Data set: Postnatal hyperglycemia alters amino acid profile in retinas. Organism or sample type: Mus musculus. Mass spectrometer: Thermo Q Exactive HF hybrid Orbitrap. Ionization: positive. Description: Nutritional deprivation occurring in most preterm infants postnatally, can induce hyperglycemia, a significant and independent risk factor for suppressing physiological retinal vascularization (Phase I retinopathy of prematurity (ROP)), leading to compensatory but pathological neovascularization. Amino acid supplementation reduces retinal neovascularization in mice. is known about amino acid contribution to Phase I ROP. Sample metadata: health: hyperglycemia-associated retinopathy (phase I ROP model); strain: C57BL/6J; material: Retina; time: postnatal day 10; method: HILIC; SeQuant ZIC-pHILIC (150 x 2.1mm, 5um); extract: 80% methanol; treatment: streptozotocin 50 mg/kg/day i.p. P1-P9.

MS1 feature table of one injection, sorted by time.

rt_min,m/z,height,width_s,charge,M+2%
12.67,228.232,4.6e4,120,-,-
12.69,220.003,4.1e5,15,-,-
12.69,565.084,2.7e5,11,1,-
12.69,100.113,9.5e4,104,-,-
12.69,176.080,5.3e4,15,-,-
12.69,291.112,5.2e4,14,-,-
12.69,181.083,5.0e4,16,-,-
12.69,214.099,4.4e4,25,-,-
12.69,804.080,4.0e4,6,-,-
12.69,132.049,3.8e4,25,-,-
12.72,353.114,3.4e5,9,1,-
12.72,214.091,2.5e5,134,-,-
12.72,184.029,1.5e5,8,-,-
12.72,184.119,1.4e5,5,-,-
12.72,190.107,6.4e4,155,-,-
12.72,663.062,5.9e4,9,-,-
12.72,545.987,4.4e4,15,-,-
12.72,130.086,4.0e4,12,-,-
12.72,422.224,3.8e4,11,-,-
12.74,278.124,3.3e5,35,1,-
12.74,282.118,2.9e5,13,1,-
12.74,230.096,8.6e4,113,-,-
12.74,143.024,8.1e4,13,-,-
12.74,522.042,6.6e4,8,-,-
12.74,156.042,6.4e4,21,-,-
12.74,348.070,6.0e4,17,-,-
12.74,120.966,4.4e4,42,-,-
12.76,184.117,1.3e5,5,-,-
12.76,372.045,1.2e5,12,-,-
12.76,125.071,6.4e4,135,-,-
12.76,422.979,6.0e4,13,-,-
12.76,271.105,5.9e4,20,-,-
12.76,210.061,5.5e4,29,-,-
12.76,381.022,5.3e4,9,-,-
12.76,145.985,5.1e4,91,-,-
12.76,261.119,4.7e4,13,-,-
12.78,141.995,2.5e5,11,-,-
12.78,465.078,1.0e5,15,-,-
12.78,143.118,4.1e4,22,-,-
12.80,142.057,2.7e5,11,-,-
